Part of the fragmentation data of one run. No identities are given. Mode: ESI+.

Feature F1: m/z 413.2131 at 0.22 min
m/z & intensity \\
156.8878 & 6 \\
174.8960 & 18 \\
176.8940 & 12 \\
196.8782 & 30 \\
198.8765 & 4 \\
212.8516 & 100 \\
214.8515 & 62 \\
216.1211 & 4 \\
216.8476 & 9 \\
234.8339 & 36 \\
250.8109 & 9 \\
352.7556 & 24 \\
368.7297 & 8 \\
370.7290 & 3 \\

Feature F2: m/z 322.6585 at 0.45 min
m/z & intensity \\
83.0605 & 6 \\
110.0718 & 100 \\
111.0747 & 7 \\
131.0019 & 22 \\
136.0764 & 16 \\
136.9312 & 21 \\
149.0129 & 13 \\
154.9415 & 11 \\
172.9520 & 6 \\
176.0816 & 6 \\
176.1196 & 10 \\
225.0980 & 6 \\
228.9765 & 26 \\
246.9827 & 11 \\

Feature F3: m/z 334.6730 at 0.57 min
m/z & intensity \\
84.0813 & 13 \\
110.0720 & 100 \\
129.1037 & 6 \\
136.0769 & 30 \\
138.0531 & 8 \\
149.0611 & 7 \\
164.9851 & 8 \\
167.0929 & 7 \\
176.1186 & 8 \\
193.0965 & 6 \\
195.0884 & 6 \\
235.1091 & 8 \\
244.9516 & 12 \\
332.1571 & 7 \\

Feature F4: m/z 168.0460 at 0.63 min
m/z & intensity \\
69.0457 & 2 \\
92.0507 & 6 \\
95.0235 & 3 \\
96.0558 & 4 \\
116.9630 & 4 \\
120.0445 & 3 \\
123.0914 & 3 \\
124.0513 & 100 \\
125.0542 & 8 \\
135.0290 & 2 \\
146.9748 & 3 \\
150.0298 & 27 \\

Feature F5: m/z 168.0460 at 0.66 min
m/z & intensity \\
72.9379 & 7 \\
84.9597 & 10 \\
96.0580 & 12 \\
103.0524 & 8 \\
116.9637 & 6 \\
120.0821 & 29 \\
124.0506 & 100 \\
125.0539 & 8 \\
142.0587 & 14 \\
148.0383 & 5 \\
149.0444 & 10 \\
150.0294 & 13 \\
151.0334 & 6 \\
168.0437 & 8 \\

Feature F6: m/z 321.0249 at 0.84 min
m/z & intensity \\
83.0623 & 10 \\
110.0718 & 100 \\
111.0766 & 7 \\
131.0022 & 9 \\
136.0768 & 9 \\
136.9318 & 27 \\
149.0136 & 7 \\
154.9428 & 16 \\
172.9526 & 17 \\
176.1201 & 8 \\
225.0970 & 10 \\
228.9785 & 46 \\
231.1251 & 7 \\
246.9889 & 23 \\

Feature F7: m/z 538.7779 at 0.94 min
m/z & intensity \\
70.0660 & 16 \\
126.0543 & 8 \\
127.0870 & 82 \\
129.1016 & 19 \\
147.0763 & 14 \\
155.0822 & 100 \\
226.1191 & 29 \\
244.1296 & 37 \\
252.1344 & 11 \\
283.1414 & 15 \\
340.1606 & 12 \\
413.2115 & 10 \\
461.7380 & 20 \\
462.2403 & 15 \\

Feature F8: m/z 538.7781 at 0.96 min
m/z & intensity \\
70.0660 & 17 \\
127.0871 & 97 \\
128.0896 & 9 \\
129.1022 & 21 \\
147.0765 & 15 \\
155.0820 & 100 \\
156.0847 & 9 \\
226.1187 & 31 \\
244.1299 & 40 \\
252.1348 & 11 \\
283.1403 & 14 \\
340.1620 & 15 \\
461.7412 & 22 \\
462.2409 & 14 \\

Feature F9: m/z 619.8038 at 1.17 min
m/z & intensity \\
127.0866 & 14 \\
155.0821 & 12 \\
331.9580 & 9 \\
351.9597 & 8 \\
393.9709 & 17 \\
413.9796 & 13 \\
415.9742 & 13 \\
455.9865 & 22 \\
457.9814 & 7 \\
475.9951 & 17 \\
477.9879 & 33 \\
540.0056 & 100 \\
541.0107 & 11 \\
558.0152 & 34 \\

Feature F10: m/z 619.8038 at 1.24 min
m/z & intensity \\
127.0873 & 10 \\
155.0829 & 7 \\
244.1302 & 8 \\
331.9522 & 11 \\
393.9700 & 19 \\
413.9775 & 14 \\
415.9739 & 14 \\
455.9873 & 23 \\
457.9811 & 8 \\
475.9923 & 23 \\
477.9908 & 36 \\
540.0072 & 100 \\
541.0082 & 9 \\
558.0162 & 29 \\

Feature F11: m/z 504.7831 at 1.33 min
m/z & intensity \\
129.1024 & 11 \\
130.0508 & 11 \\
147.0769 & 25 \\
172.1110 & 11 \\
211.1183 & 11 \\
227.1036 & 11 \\
244.1303 & 100 \\
245.1341 & 20 \\
283.1768 & 15 \\
315.1796 & 13 \\
358.2251 & 10 \\
380.2292 & 14 \\
386.2137 & 13 \\
504.7818 & 20 \\

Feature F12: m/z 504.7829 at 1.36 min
m/z & intensity \\
129.1016 & 20 \\
142.9483 & 12 \\
147.0784 & 33 \\
227.1039 & 13 \\
228.9826 & 14 \\
244.1284 & 100 \\
245.1309 & 11 \\
246.9891 & 11 \\
315.1799 & 25 \\
358.2250 & 14 \\
380.2262 & 26 \\
386.2169 & 14 \\
451.1924 & 21 \\
504.7790 & 21 \\

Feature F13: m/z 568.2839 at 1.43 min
m/z & intensity \\
70.0649 & 16 \\
127.0869 & 100 \\
155.0831 & 66 \\
195.1150 & 11 \\
226.1159 & 9 \\
244.1319 & 28 \\
245.1371 & 9 \\
252.1338 & 13 \\
380.1930 & 9 \\
491.2496 & 12 \\
508.2504 & 9 \\
539.7722 & 10 \\
540.2736 & 14 \\
568.2874 & 16 \\

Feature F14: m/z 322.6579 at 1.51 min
m/z & intensity \\
83.0625 & 9 \\
93.0454 & 8 \\
110.0717 & 100 \\
131.0018 & 18 \\
136.0768 & 17 \\
136.9316 & 58 \\
152.0818 & 14 \\
154.9419 & 27 \\
172.9512 & 19 \\
176.0825 & 8 \\
176.1171 & 10 \\
228.9781 & 80 \\
231.1244 & 13 \\
246.9886 & 17 \\

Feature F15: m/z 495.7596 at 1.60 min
m/z & intensity \\
70.0652 & 21 \\
127.0868 & 100 \\
147.0787 & 8 \\
155.0823 & 82 \\
156.0840 & 10 \\
167.1212 & 7 \\
198.1237 & 13 \\
226.1205 & 8 \\
244.1287 & 27 \\
283.1421 & 12 \\
365.1591 & 7 \\
418.7197 & 26 \\
419.2229 & 7 \\
454.2427 & 10 \\

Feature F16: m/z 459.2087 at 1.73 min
m/z & intensity \\
70.0655 & 42 \\
127.0871 & 100 \\
128.0894 & 13 \\
130.0483 & 7 \\
147.0773 & 23 \\
155.0812 & 44 \\
185.0979 & 7 \\
226.1200 & 10 \\
227.1056 & 8 \\
244.1306 & 29 \\
353.1402 & 8 \\
382.1739 & 8 \\
405.1911 & 15 \\
410.1616 & 8 \\

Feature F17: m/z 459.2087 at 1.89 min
m/z & intensity \\
70.0664 & 27 \\
127.0871 & 100 \\
128.0906 & 12 \\
147.0778 & 13 \\
155.0818 & 67 \\
213.1255 & 11 \\
226.1213 & 7 \\
244.1295 & 33 \\
266.1134 & 7 \\
331.1618 & 6 \\
395.1647 & 6 \\
405.1847 & 14 \\
406.1882 & 7 \\
430.6988 & 7 \\

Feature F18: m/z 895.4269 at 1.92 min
m/z & intensity \\
155.0831 & 8 \\
244.1303 & 11 \\
252.1380 & 3 \\
380.1933 & 6 \\
454.2400 & 4 \\
548.2461 & 4 \\
565.2700 & 10 \\
634.2937 & 4 \\
635.2832 & 5 \\
652.3049 & 22 \\
653.3058 & 5 \\
741.3477 & 4 \\
878.4006 & 3 \\
895.4268 & 100 \\

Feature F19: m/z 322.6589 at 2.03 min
m/z & intensity \\
93.0445 & 10 \\
110.0718 & 100 \\
131.0027 & 9 \\
136.0798 & 8 \\
136.9325 & 34 \\
154.9422 & 37 \\
166.0626 & 7 \\
172.9591 & 8 \\
176.1183 & 11 \\
194.0937 & 7 \\
228.9782 & 45 \\
231.1255 & 12 \\
239.1122 & 13 \\
246.9906 & 28 \\

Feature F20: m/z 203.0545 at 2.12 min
m/z & intensity \\
93.0180 & 5 \\
112.9914 & 6 \\
124.0517 & 84 \\
131.0025 & 30 \\
149.0133 & 12 \\
163.0628 & 8 \\
181.0730 & 100 \\
182.0756 & 14 \\

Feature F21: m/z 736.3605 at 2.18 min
m/z & intensity \\
110.0718 & 16 \\
197.1034 & 15 \\
214.1303 & 12 \\
257.1254 & 12 \\
258.1091 & 7 \\
585.3015 & 11 \\
585.8039 & 7 \\
599.2961 & 9 \\
607.8091 & 10 \\
663.3278 & 12 \\
663.8274 & 10 \\
727.8483 & 14 \\
728.3514 & 12 \\
736.3602 & 100 \\

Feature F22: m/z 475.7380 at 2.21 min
m/z & intensity \\
70.0654 & 15 \\
84.0828 & 11 \\
110.0715 & 100 \\
120.0807 & 40 \\
127.0865 & 11 \\
129.1026 & 16 \\
212.1156 & 13 \\
225.0999 & 12 \\
231.1225 & 35 \\
244.1299 & 59 \\
267.1121 & 12 \\
268.1128 & 11 \\
297.1545 & 20 \\
341.1805 & 25 \\

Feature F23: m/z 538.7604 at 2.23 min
m/z & intensity \\
70.0656 & 14 \\
127.0871 & 31 \\
130.0499 & 11 \\
147.0774 & 39 \\
155.0821 & 47 \\
195.1121 & 5 \\
226.1196 & 13 \\
227.1037 & 14 \\
244.1297 & 100 \\
245.1316 & 10 \\
252.1348 & 10 \\
283.1399 & 5 \\
323.1719 & 7 \\
477.2462 & 8 \\

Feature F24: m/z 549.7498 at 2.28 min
m/z & intensity \\
70.0661 & 22 \\
126.0553 & 10 \\
127.0870 & 100 \\
147.0765 & 22 \\
155.0816 & 100 \\
226.1189 & 10 \\
227.1026 & 11 \\
244.1296 & 84 \\
245.1306 & 9 \\
252.1343 & 17 \\
424.1833 & 8 \\
472.7130 & 22 \\
473.2137 & 9 \\
477.2467 & 8 \\

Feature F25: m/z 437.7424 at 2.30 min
m/z & intensity \\
70.0657 & 30 \\
98.0604 & 14 \\
126.0552 & 21 \\
127.0868 & 100 \\
129.1026 & 44 \\
147.0769 & 18 \\
155.0818 & 83 \\
186.1242 & 35 \\
195.1131 & 14 \\
244.1293 & 73 \\
252.1346 & 13 \\
283.1766 & 58 \\
380.2291 & 52 \\
381.2317 & 13 \\

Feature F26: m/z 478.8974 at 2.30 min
m/z & intensity \\
110.0717 & 100 \\
120.0813 & 24 \\
129.1033 & 8 \\
166.0633 & 9 \\
197.1023 & 10 \\
212.1180 & 10 \\
225.0994 & 14 \\
231.1250 & 18 \\
257.1402 & 7 \\
267.1096 & 9 \\
268.1073 & 12 \\
285.1364 & 13 \\
321.1651 & 7 \\
429.8745 & 7 \\

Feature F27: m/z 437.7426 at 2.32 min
m/z & intensity \\
70.0658 & 34 \\
98.0605 & 14 \\
126.0552 & 20 \\
127.0869 & 100 \\
129.1024 & 46 \\
147.0766 & 19 \\
155.0817 & 81 \\
186.1240 & 38 \\
195.1127 & 13 \\
244.1295 & 71 \\
252.1344 & 12 \\
283.1765 & 56 \\
380.2292 & 50 \\
381.2325 & 12 \\

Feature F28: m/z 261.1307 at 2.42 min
m/z & intensity \\
70.0651 & 5 \\
110.0709 & 11 \\
112.9902 & 7 \\
115.0538 & 5 \\
121.0848 & 4 \\
130.0653 & 4 \\
131.0021 & 26 \\
132.0784 & 4 \\
149.0129 & 14 \\
159.0922 & 8 \\
167.0241 & 4 \\
170.0614 & 6 \\
184.9890 & 5 \\
261.1310 & 100 \\

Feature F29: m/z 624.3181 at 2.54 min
m/z & intensity \\
70.0660 & 18 \\
127.0869 & 14 \\
129.1027 & 36 \\
155.0818 & 18 \\
157.0975 & 84 \\
185.0921 & 32 \\
186.1239 & 13 \\
226.1194 & 27 \\
244.1299 & 60 \\
283.1419 & 12 \\
283.1761 & 19 \\
380.2283 & 13 \\
540.0063 & 12 \\
622.0283 & 100 \\

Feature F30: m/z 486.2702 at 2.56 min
m/z & intensity \\
70.0661 & 26 \\
98.0608 & 17 \\
126.0557 & 29 \\
127.0874 & 100 \\
129.1031 & 30 \\
155.0824 & 96 \\
186.1248 & 23 \\
195.1138 & 19 \\
244.1304 & 53 \\
252.1356 & 17 \\
283.1779 & 49 \\
380.2308 & 57 \\
381.2336 & 13 \\
477.2831 & 14 \\

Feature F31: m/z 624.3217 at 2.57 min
m/z & intensity \\
70.0662 & 9 \\
127.0873 & 26 \\
129.1027 & 20 \\
155.0823 & 27 \\
157.0978 & 31 \\
185.0931 & 12 \\
186.1249 & 7 \\
226.1188 & 11 \\
244.1301 & 17 \\
252.1352 & 7 \\
283.1775 & 14 \\
380.2295 & 11 \\
540.0058 & 11 \\
622.0298 & 100 \\

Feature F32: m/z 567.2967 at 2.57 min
m/z & intensity \\
70.0661 & 23 \\
126.0555 & 24 \\
127.0873 & 84 \\
129.1034 & 18 \\
155.0824 & 100 \\
195.1140 & 23 \\
205.0974 & 30 \\
233.0938 & 20 \\
235.1093 & 23 \\
244.1306 & 54 \\
252.1346 & 22 \\
253.1192 & 25 \\
283.1777 & 19 \\
380.2303 & 31 \\

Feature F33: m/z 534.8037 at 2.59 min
m/z & intensity \\
70.0671 & 19 \\
98.0622 & 13 \\
126.0574 & 28 \\
127.0891 & 75 \\
129.1046 & 15 \\
155.0844 & 100 \\
195.1163 & 24 \\
244.1336 & 36 \\
252.1385 & 23 \\
283.1816 & 31 \\
380.2359 & 45 \\
457.7652 & 12 \\
477.2895 & 17 \\
526.3065 & 14 \\

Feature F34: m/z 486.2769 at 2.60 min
m/z & intensity \\
70.0668 & 20 \\
98.0623 & 13 \\
126.0577 & 29 \\
127.0891 & 100 \\
129.1044 & 28 \\
155.0844 & 98 \\
167.1209 & 11 \\
186.1271 & 17 \\
195.1155 & 19 \\
244.1337 & 47 \\
252.1381 & 19 \\
283.1814 & 51 \\
380.2358 & 58 \\
477.2892 & 17 \\

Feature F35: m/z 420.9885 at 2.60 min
m/z & intensity \\
70.0671 & 96 \\
112.0892 & 34 \\
115.0888 & 39 \\
127.0891 & 92 \\
155.0846 & 23 \\
185.1064 & 100 \\
194.1321 & 25 \\
195.1167 & 73 \\
226.1228 & 22 \\
237.1389 & 25 \\
244.1337 & 68 \\
254.1654 & 85 \\
282.1614 & 21 \\
341.1894 & 68 \\

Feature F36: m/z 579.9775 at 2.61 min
m/z & intensity \\
70.0672 & 40 \\
126.0579 & 17 \\
127.0892 & 100 \\
129.1046 & 50 \\
155.0842 & 99 \\
167.1212 & 14 \\
186.1274 & 15 \\
195.1162 & 20 \\
226.1234 & 34 \\
244.1331 & 24 \\
252.1389 & 22 \\
283.1443 & 24 \\
283.1809 & 23 \\
380.2372 & 29 \\

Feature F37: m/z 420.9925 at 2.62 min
m/z & intensity \\
70.0676 & 100 \\
112.0903 & 30 \\
115.0901 & 32 \\
127.0903 & 84 \\
155.0856 & 21 \\
167.1227 & 20 \\
185.1082 & 78 \\
194.1346 & 19 \\
195.1182 & 60 \\
237.1413 & 22 \\
244.1359 & 53 \\
254.1680 & 61 \\
282.1644 & 18 \\
341.1933 & 47 \\

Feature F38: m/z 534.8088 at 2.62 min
m/z & intensity \\
70.0679 & 16 \\
98.0630 & 13 \\
126.0588 & 26 \\
127.0903 & 71 \\
129.1060 & 15 \\
155.0858 & 100 \\
167.1225 & 13 \\
195.1179 & 24 \\
244.1360 & 36 \\
252.1408 & 23 \\
283.1841 & 30 \\
380.2392 & 48 \\
477.2940 & 17 \\
526.3117 & 15 \\

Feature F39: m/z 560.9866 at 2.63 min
m/z & intensity \\
70.0675 & 39 \\
112.0903 & 11 \\
126.0581 & 12 \\
127.0899 & 86 \\
129.1064 & 18 \\
155.0856 & 56 \\
195.1178 & 17 \\
226.1245 & 16 \\
244.1362 & 45 \\
283.1833 & 14 \\
341.1915 & 32 \\
380.2403 & 21 \\
408.2438 & 13 \\
560.9869 & 100 \\

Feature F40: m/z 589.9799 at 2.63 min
m/z & intensity \\
70.0675 & 28 \\
126.0580 & 10 \\
127.0900 & 32 \\
129.1059 & 17 \\
147.0807 & 34 \\
155.0854 & 35 \\
157.1013 & 53 \\
185.0971 & 25 \\
226.1248 & 23 \\
244.1357 & 100 \\
245.1387 & 11 \\
283.1484 & 15 \\
283.1837 & 18 \\
380.2366 & 19 \\

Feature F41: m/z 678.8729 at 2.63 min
m/z & intensity \\
70.0677 & 30 \\
127.0900 & 38 \\
129.1059 & 58 \\
155.0860 & 50 \\
157.1015 & 100 \\
185.0978 & 38 \\
186.1290 & 19 \\
226.1250 & 51 \\
244.1358 & 88 \\
283.1479 & 35 \\
283.1842 & 24 \\
380.2353 & 28 \\
565.3218 & 23 \\
662.3760 & 18 \\

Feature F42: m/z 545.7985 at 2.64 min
m/z & intensity \\
70.0674 & 60 \\
98.0627 & 20 \\
115.0890 & 12 \\
126.0579 & 36 \\
127.0894 & 100 \\
129.1048 & 17 \\
147.0795 & 16 \\
155.0848 & 89 \\
167.1221 & 15 \\
195.1171 & 25 \\
226.1230 & 25 \\
244.1341 & 56 \\
283.1478 & 13 \\
341.1891 & 33 \\

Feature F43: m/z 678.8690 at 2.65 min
m/z & intensity \\
70.0672 & 27 \\
127.0896 & 59 \\
129.1054 & 46 \\
147.0791 & 22 \\
155.0849 & 72 \\
157.1004 & 78 \\
185.0962 & 27 \\
186.1273 & 16 \\
198.1283 & 16 \\
226.1234 & 52 \\
244.1345 & 100 \\
283.1470 & 26 \\
283.1812 & 24 \\
380.2346 & 34 \\

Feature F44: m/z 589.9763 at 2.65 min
m/z & intensity \\
70.0673 & 30 \\
126.0576 & 14 \\
127.0895 & 33 \\
129.1056 & 22 \\
147.0794 & 32 \\
155.0850 & 40 \\
157.1004 & 56 \\
185.0963 & 23 \\
226.1234 & 26 \\
244.1343 & 100 \\
245.1364 & 13 \\
283.1452 & 15 \\
283.1819 & 22 \\
380.2355 & 19 \\

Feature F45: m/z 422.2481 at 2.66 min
m/z & intensity \\
70.0672 & 59 \\
98.0626 & 24 \\
126.0577 & 47 \\
127.0896 & 100 \\
129.1047 & 46 \\
155.0847 & 80 \\
167.1222 & 18 \\
185.1069 & 18 \\
186.1268 & 36 \\
195.1173 & 29 \\
283.1825 & 54 \\
380.2358 & 42 \\
381.2399 & 17 \\
398.2457 & 25 \\

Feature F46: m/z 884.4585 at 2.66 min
m/z & intensity \\
147.0795 & 14 \\
155.0852 & 6 \\
157.1005 & 26 \\
185.0966 & 17 \\
244.1344 & 100 \\
245.1374 & 13 \\
283.1825 & 9 \\
380.2376 & 11 \\
467.2711 & 10 \\
762.8961 & 10 \\
763.3950 & 8 \\
792.4143 & 7 \\
875.9456 & 6 \\
884.4597 & 77 \\

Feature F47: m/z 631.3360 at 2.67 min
m/z & intensity \\
70.0670 & 42 \\
110.0736 & 33 \\
127.0891 & 30 \\
129.1048 & 32 \\
155.0846 & 33 \\
186.1272 & 26 \\
244.1337 & 85 \\
283.1812 & 59 \\
380.2357 & 71 \\
496.2709 & 69 \\
504.2542 & 27 \\
526.3067 & 42 \\
623.3604 & 100 \\
624.3634 & 37 \\

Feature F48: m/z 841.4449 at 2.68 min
m/z & intensity \\
147.0793 & 12 \\
244.1334 & 75 \\
245.1361 & 9 \\
283.1811 & 10 \\
380.2365 & 26 \\
477.2895 & 13 \\
574.3442 & 8 \\
623.3610 & 12 \\
663.3378 & 9 \\
720.4154 & 10 \\
755.8779 & 21 \\
756.3801 & 17 \\
804.4045 & 9 \\
841.4451 & 100 \\

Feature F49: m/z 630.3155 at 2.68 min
m/z & intensity \\
70.0671 & 37 \\
110.0736 & 27 \\
127.0890 & 27 \\
129.1048 & 31 \\
155.0848 & 35 \\
186.1271 & 24 \\
244.1337 & 80 \\
283.1815 & 56 \\
380.2355 & 73 \\
496.2706 & 63 \\
504.2547 & 31 \\
526.3068 & 40 \\
623.3607 & 100 \\
624.3632 & 33 \\

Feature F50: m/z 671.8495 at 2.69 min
m/z & intensity \\
70.0668 & 21 \\
126.0574 & 19 \\
127.0892 & 72 \\
129.1049 & 19 \\
147.0788 & 13 \\
155.0846 & 100 \\
195.1165 & 19 \\
226.1225 & 16 \\
244.1334 & 57 \\
252.1381 & 28 \\
283.1818 & 21 \\
380.2352 & 31 \\
477.2886 & 13 \\
623.3608 & 17 \\

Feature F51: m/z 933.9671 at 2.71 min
m/z & intensity \\
127.0874 & 28 \\
147.0777 & 5 \\
155.0827 & 37 \\
244.1309 & 42 \\
245.1333 & 5 \\
252.1353 & 10 \\
331.1635 & 13 \\
747.3950 & 4 \\
812.4059 & 5 \\
812.9049 & 5 \\
856.9292 & 11 \\
857.4319 & 11 \\
857.9311 & 5 \\
933.9665 & 100 \\

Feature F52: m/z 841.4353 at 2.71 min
m/z & intensity \\
127.0880 & 15 \\
129.1033 & 14 \\
147.0774 & 15 \\
155.0825 & 27 \\
157.0983 & 14 \\
244.1306 & 96 \\
245.1342 & 11 \\
283.1778 & 17 \\
380.2319 & 30 \\
477.2837 & 15 \\
720.4075 & 12 \\
755.8674 & 18 \\
756.3723 & 19 \\
841.4348 & 100 \\

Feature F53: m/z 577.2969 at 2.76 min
m/z & intensity \\
70.0645 & 17 \\
126.0526 & 15 \\
127.0844 & 71 \\
155.0788 & 100 \\
167.1143 & 11 \\
195.1089 & 12 \\
226.1146 & 12 \\
252.1292 & 27 \\
349.1800 & 14 \\
403.2110 & 24 \\
403.7131 & 12 \\
451.7364 & 13 \\
500.2616 & 26 \\
500.7626 & 17 \\

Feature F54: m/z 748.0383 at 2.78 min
m/z & intensity \\
70.0637 & 27 \\
126.0517 & 23 \\
127.0831 & 76 \\
155.0775 & 100 \\
195.1073 & 17 \\
226.1126 & 18 \\
244.1226 & 38 \\
252.1273 & 24 \\
283.1326 & 12 \\
341.1723 & 38 \\
380.2171 & 12 \\
696.3466 & 13 \\
696.6803 & 14 \\
697.0162 & 11 \\

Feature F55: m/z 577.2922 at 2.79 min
m/z & intensity \\
70.0638 & 25 \\
98.0573 & 12 \\
126.0514 & 16 \\
127.0832 & 61 \\
129.0990 & 19 \\
155.0775 & 100 \\
195.1073 & 15 \\
226.1123 & 21 \\
244.1216 & 15 \\
252.1280 & 18 \\
283.1328 & 19 \\
380.2160 & 15 \\
403.2089 & 16 \\
500.2581 & 16 \\

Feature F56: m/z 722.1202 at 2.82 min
m/z & intensity \\
70.0645 & 54 \\
126.0529 & 47 \\
127.0841 & 73 \\
129.1001 & 53 \\
155.0787 & 100 \\
157.0940 & 62 \\
195.1091 & 43 \\
226.1142 & 95 \\
252.1298 & 40 \\
266.1089 & 33 \\
283.1342 & 67 \\
283.1705 & 47 \\
380.2197 & 83 \\
477.2677 & 34 \\

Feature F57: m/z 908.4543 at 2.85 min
m/z & intensity \\
147.0742 & 14 \\
155.0788 & 16 \\
157.0945 & 22 \\
185.0887 & 17 \\
226.1148 & 17 \\
244.1252 & 100 \\
283.1356 & 15 \\
283.1711 & 14 \\
380.2230 & 28 \\
457.7487 & 14 \\
598.8137 & 15 \\
623.3402 & 13 \\
720.3883 & 14 \\
908.4528 & 24 \\

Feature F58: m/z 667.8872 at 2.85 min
m/z & intensity \\
70.0646 & 68 \\
126.0531 & 42 \\
127.0848 & 49 \\
129.1002 & 65 \\
155.0790 & 70 \\
157.0950 & 82 \\
185.0885 & 35 \\
195.1095 & 33 \\
198.1210 & 33 \\
226.1150 & 100 \\
266.1087 & 32 \\
283.1358 & 80 \\
283.1717 & 39 \\
380.2200 & 61 \\

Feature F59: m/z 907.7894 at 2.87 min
m/z & intensity \\
70.0649 & 15 \\
127.0848 & 17 \\
147.0747 & 16 \\
155.0797 & 30 \\
157.0951 & 30 \\
185.0887 & 21 \\
226.1158 & 30 \\
244.1261 & 100 \\
252.1307 & 15 \\
283.1364 & 27 \\
283.1722 & 19 \\
380.2231 & 38 \\
477.2726 & 16 \\
907.7874 & 49 \\

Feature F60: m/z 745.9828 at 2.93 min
m/z & intensity \\
70.0687 & 41 \\
115.0919 & 30 \\
127.0918 & 37 \\
129.1075 & 31 \\
155.0878 & 45 \\
157.1038 & 44 \\
195.1211 & 24 \\
198.1317 & 24 \\
226.1280 & 100 \\
283.1521 & 43 \\
283.1873 & 24 \\
354.1927 & 22 \\
380.2133 & 21 \\
380.2409 & 31 \\

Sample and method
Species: Homo sapiens
Mass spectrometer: maXis
Run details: material: saliva; extract: methanol; time: time point 7
Data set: SEED - Saliva Metabolomics
Keywords: SEED, Saliva
MassIVE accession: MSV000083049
